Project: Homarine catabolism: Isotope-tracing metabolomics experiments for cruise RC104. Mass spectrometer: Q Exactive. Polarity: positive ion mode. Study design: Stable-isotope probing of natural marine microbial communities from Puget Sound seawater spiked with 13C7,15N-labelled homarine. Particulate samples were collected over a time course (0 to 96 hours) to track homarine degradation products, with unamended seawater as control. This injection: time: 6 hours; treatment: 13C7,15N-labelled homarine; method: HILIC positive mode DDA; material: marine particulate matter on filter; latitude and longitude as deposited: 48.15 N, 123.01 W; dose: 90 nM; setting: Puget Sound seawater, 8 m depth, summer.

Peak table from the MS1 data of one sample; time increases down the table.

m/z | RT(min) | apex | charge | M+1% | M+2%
119.062 | 22.61 | 6.3e3 | - | - | -
198.001 | 22.63 | 1.9e4 | - | - | -
178.122 | 22.63 | 8.4e3 | - | - | -
450.907 | 22.63 | 8.4e3 | - | - | -
276.886 | 22.63 | 6.4e3 | - | - | -
236.074 | 22.65 | 2.1e4 | - | - | -
142.004 | 22.65 | 1.4e4 | - | - | -
157.133 | 22.65 | 9.8e3 | - | - | -
88.089 | 22.65 | 8.9e3 | - | - | -
299.943 | 22.65 | 8.6e3 | - | - | -
221.017 | 22.65 | 8.4e3 | - | - | -
303.902 | 22.65 | 7.9e3 | - | - | -
221.920 | 22.67 | 6.9e3 | - | - | -
172.116 | 22.69 | 8.6e3 | - | - | -
197.017 | 22.72 | 2.3e4 | - | - | -
221.987 | 22.72 | 1.1e4 | - | - | -
105.074 | 22.72 | 7.5e3 | - | - | -
184.075 | 22.72 | 7.5e3 | - | - | -
180.964 | 22.72 | 6.5e3 | - | - | -
325.960 | 22.74 | 1.1e4 | - | - | -
304.987 | 22.74 | 9.6e3 | - | - | -
226.053 | 22.74 | 7.6e3 | - | - | -
99.100 | 22.74 | 7.0e3 | - | - | -
257.986 | 22.76 | 1.7e4 | - | - | -
217.007 | 22.76 | 1.1e4 | - | - | -
302.925 | 22.76 | 8.7e3 | - | - | -
270.011 | 22.76 | 7.7e3 | - | - | -
88.022 | 22.76 | 6.3e3 | - | - | -
305.935 | 22.79 | 1.2e4 | - | - | -
167.013 | 22.79 | 7.1e3 | - | - | -
244.190 | 22.79 | 6.3e3 | - | - | -
214.939 | 22.81 | 1.1e4 | - | - | -
196.975 | 22.81 | 1.0e4 | - | - | -
73.078 | 22.81 | 7.7e3 | - | - | -
349.913 | 22.81 | 7.4e3 | - | - | -
91.543 | 22.81 | 7.3e3 | - | - | -
218.949 | 22.84 | 6.8e3 | - | - | -
228.105 | 22.84 | 6.7e3 | - | - | -
223.986 | 22.86 | 2.7e4 | - | - | -
156.982 | 22.86 | 2.4e4 | - | - | -
215.973 | 22.86 | 2.1e4 | - | - | -
263.960 | 22.86 | 1.1e4 | - | - | -
226.180 | 22.86 | 7.3e3 | - | - | -
239.976 | 22.86 | 7.0e3 | - | - | -
278.910 | 22.86 | 6.9e3 | - | - | -
116.082 | 22.86 | 6.5e3 | - | - | -
202.997 | 22.86 | 6.3e3 | - | - | -
239.964 | 22.88 | 3.7e4 | - | - | -
174.001 | 22.88 | 1.1e4 | - | - | -
245.968 | 22.88 | 8.8e3 | - | - | -
138.027 | 22.88 | 8.4e3 | - | - | -
253.964 | 22.91 | 3.9e4 | - | - | -
161.050 | 22.91 | 2.4e4 | - | - | -
175.981 | 22.91 | 1.5e4 | - | - | -
203.006 | 22.91 | 1.2e4 | - | - | -
249.980 | 22.91 | 8.5e3 | - | - | -
352.980 | 22.91 | 6.7e3 | - | - | -
268.977 | 22.91 | 6.6e3 | - | - | -
170.096 | 22.93 | 9.2e3 | - | - | -
87.056 | 22.93 | 7.9e3 | - | - | -
252.144 | 22.93 | 6.8e3 | - | - | -
179.064 | 22.95 | 7.5e3 | - | - | -
211.107 | 22.95 | 6.2e3 | - | - | -
165.064 | 22.98 | 2.0e4 | - | - | -
77.039 | 22.98 | 1.7e4 | - | - | -
254.965 | 22.98 | 1.3e4 | - | - | -
232.116 | 22.98 | 9.4e3 | - | - | -
323.934 | 22.98 | 8.2e3 | - | - | -
279.159 | 22.98 | 7.9e3 | - | - | -
238.942 | 22.98 | 7.8e3 | - | - | -
110.060 | 22.98 | 6.7e3 | - | - | -
260.997 | 23.00 | 1.6e4 | - | - | -
245.020 | 23.00 | 1.4e4 | - | - | -
412.947 | 23.00 | 1.0e4 | - | - | -
414.980 | 23.00 | 9.6e3 | - | - | -
437.996 | 23.00 | 7.8e3 | - | - | -
163.029 | 23.00 | 7.5e3 | - | - | -
213.281 | 23.03 | 1.0e4 | - | - | -
214.902 | 23.03 | 1.0e4 | - | - | -
122.688 | 23.03 | 7.6e3 | - | - | -
91.055 | 23.03 | 6.3e3 | - | - | -
273.964 | 23.05 | 9.7e3 | - | - | -
468.905 | 23.05 | 7.2e3 | - | - | -
247.960 | 23.07 | 3.1e4 | - | - | -
198.009 | 23.07 | 2.4e4 | - | - | -
167.068 | 23.07 | 1.9e4 | - | - | -
283.954 | 23.07 | 1.5e4 | - | - | -
241.961 | 23.07 | 6.2e3 | - | - | -
247.983 | 23.09 | 4.9e4 | 1 | 19 | -
201.030 | 23.09 | 2.3e4 | - | - | -
274.998 | 23.09 | 2.0e4 | - | - | -
178.014 | 23.09 | 1.6e4 | - | - | -
321.900 | 23.09 | 1.2e4 | - | - | -
233.971 | 23.09 | 8.9e3 | - | - | -
273.939 | 23.09 | 7.5e3 | - | - | -
233.120 | 23.09 | 7.1e3 | - | - | -
184.181 | 23.09 | 7.0e3 | - | - | -
156.982 | 23.12 | 2.4e4 | - | - | -
239.985 | 23.12 | 2.3e4 | - | - | -
344.955 | 23.12 | 1.6e4 | - | - | -
